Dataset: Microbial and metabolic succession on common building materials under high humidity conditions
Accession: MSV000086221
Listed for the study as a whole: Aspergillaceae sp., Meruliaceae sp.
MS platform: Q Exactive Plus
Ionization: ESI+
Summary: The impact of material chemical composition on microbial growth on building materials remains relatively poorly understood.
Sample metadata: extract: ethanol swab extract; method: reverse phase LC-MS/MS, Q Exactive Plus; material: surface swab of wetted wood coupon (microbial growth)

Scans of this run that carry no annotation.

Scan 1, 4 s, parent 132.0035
mass/charge, Height
72.9370, 100
113.9635, 72
115.9639, 16
88.0041, 9
90.9475, 8
117.9594, 8
78.9989, 7
75.0260, 4

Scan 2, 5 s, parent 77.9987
mass/charge, Height
63.9978, 100
61.0107, 38
56.9649, 9
62.0185, 6

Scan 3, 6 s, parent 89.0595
mass/charge, Height
72.0442, 100
61.0284, 49
72.9369, 45
70.0650, 40
72.0806, 39
56.9648, 36

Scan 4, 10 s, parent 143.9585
mass/charge, Height
84.9596, 100
103.9554, 37
122.0192, 14
104.0084, 14
121.9660, 12
62.9292, 5
126.9718, 4
70.0126, 4

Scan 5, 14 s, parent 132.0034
mass/charge, Height
72.9371, 100
113.9636, 68
115.9639, 14
90.9476, 8
88.0042, 8
117.9594, 7
78.9989, 4

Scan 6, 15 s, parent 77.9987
mass/charge, Height
63.9978, 100
61.0106, 40
56.9649, 29
67.0629, 5
50.0413, 5
58.2078, 5
53.3374, 4
53.4144, 4

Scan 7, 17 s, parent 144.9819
mass/charge, Height
103.9555, 100
84.9596, 80
121.9660, 32
104.0085, 31
122.0191, 28
62.9292, 17
126.9720, 12
108.9615, 8
85.9455, 8
113.9634, 7
131.9619, 6
67.9348, 5
100.0757, 4

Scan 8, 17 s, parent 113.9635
mass/charge, Height
72.9371, 100
113.9637, 9
102.1148, 5
101.1229, 5

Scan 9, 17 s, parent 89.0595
mass/charge, Height
61.0283, 100
72.9370, 88
56.9648, 85
70.0649, 79
72.0441, 69
73.0585, 27
75.9656, 26

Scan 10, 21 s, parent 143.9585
mass/charge, Height
84.9596, 100
103.9555, 42
121.9661, 15
104.0087, 11
122.0191, 8
85.9455, 6
62.9292, 5
126.9718, 5
108.9613, 5
97.1012, 5
113.9637, 4
55.0544, 4

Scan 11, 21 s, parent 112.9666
mass/charge, Height
72.9371, 100

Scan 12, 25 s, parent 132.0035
mass/charge, Height
72.9370, 100
113.9635, 69
115.9639, 11
90.9475, 7
88.0041, 6
117.9593, 5
78.9988, 5

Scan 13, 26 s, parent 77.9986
mass/charge, Height
63.9978, 100
56.9648, 45
61.0107, 16
71.0749, 6
58.2381, 6
52.9934, 6
61.3359, 5
53.0912, 5
60.1758, 5

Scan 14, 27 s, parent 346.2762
mass/charge, Height
75.0260, 100
286.2187, 50
304.2300, 23
117.0727, 13
235.8709, 10
93.0363, 9
287.2207, 7

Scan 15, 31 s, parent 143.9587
mass/charge, Height
84.9596, 100
103.9554, 36
121.9660, 11
122.0191, 10
104.0086, 9
126.9718, 7
85.9453, 7
62.9292, 6
97.1011, 5
108.9612, 5

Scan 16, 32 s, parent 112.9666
mass/charge, Height
72.9370, 100

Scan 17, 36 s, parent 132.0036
mass/charge, Height
72.9371, 100
113.9636, 68
115.9640, 11
90.9476, 8
88.0042, 6
117.9595, 6

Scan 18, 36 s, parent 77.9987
mass/charge, Height
63.9979, 100
61.0107, 37
56.9650, 31
62.2151, 6
56.5553, 6
67.3648, 6
58.7837, 6
59.6191, 5

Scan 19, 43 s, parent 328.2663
mass/charge, Height
246.8619, 100
218.8670, 57
98.9839, 44
264.8723, 43
208.8826, 35
236.8777, 33
190.8722, 28
75.0260, 22
172.8616, 8
286.2188, 4

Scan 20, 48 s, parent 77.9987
mass/charge, Height
63.9978, 100
56.9650, 33
61.0107, 21
56.7882, 7
69.0545, 7
50.7856, 6

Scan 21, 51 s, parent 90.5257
mass/charge, Height
56.9650, 100
72.9371, 42
70.0126, 13
82.0137, 11
71.0291, 10
61.0074, 9
65.0387, 7
62.0239, 6
72.0807, 4
79.0177, 4

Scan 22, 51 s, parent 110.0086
mass/charge, Height
77.9986, 100
72.9370, 96
70.0125, 84
87.0039, 74
61.0074, 67
56.9650, 65
68.9935, 31
88.0041, 28
79.0177, 28
78.9988, 27
90.9476, 24
82.9963, 15
97.9686, 11
85.0063, 8
94.0118, 7
98.9615, 7
77.0202, 4
79.9965, 4

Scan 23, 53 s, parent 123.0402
mass/charge, Height
70.0125, 100
61.0074, 95
56.9650, 46
79.0177, 31
82.0136, 22
86.9926, 10
68.9821, 10
77.0202, 6
86.0255, 5
100.0242, 5

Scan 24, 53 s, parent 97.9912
mass/charge, Height
72.9371, 100
56.9650, 98
77.9987, 38
90.9476, 34
87.0040, 33
68.9935, 10
71.9402, 7
82.9963, 5
70.9803, 5
70.0124, 4

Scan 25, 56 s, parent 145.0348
mass/charge, Height
84.9596, 100
110.0086, 40
82.0137, 11
128.0191, 10
68.9822, 5

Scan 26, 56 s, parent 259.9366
mass/charge, Height
173.0484, 100
219.0537, 87
191.0587, 65
200.9372, 49
84.9595, 33
218.9485, 31
199.9411, 25
217.9523, 18
129.0223, 17
147.0327, 17
219.8980, 9
190.9446, 7
236.9579, 6

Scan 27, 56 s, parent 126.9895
mass/charge, Height
84.9596, 100
82.0136, 69
110.0086, 58
68.9821, 44
86.9926, 27
100.0242, 13
56.9650, 8

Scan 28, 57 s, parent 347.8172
mass/charge, Height
214.9170, 100
75.0261, 89
287.2219, 52
202.8952, 37
76.0255, 26
198.9398, 24
216.9509, 17
305.2330, 16
84.9596, 16
251.0230, 15
77.0227, 15
232.9282, 14
174.8996, 13
260.9370, 11
233.0111, 9
288.2163, 9
235.0090, 9
230.8909, 8
186.9219, 8
207.0326, 8
172.9402, 8
260.9626, 7

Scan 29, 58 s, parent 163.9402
mass/charge, Height
82.0137, 100
84.9596, 34
100.0242, 20
145.0343, 11
118.9426, 10
86.9557, 8
85.9630, 6
74.9527, 6
72.9371, 6
90.9478, 5
83.0140, 5
146.9961, 4
100.9909, 4

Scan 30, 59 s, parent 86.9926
mass/charge, Height
56.9650, 100
70.0125, 14
61.0074, 12
70.9803, 6
79.0177, 5
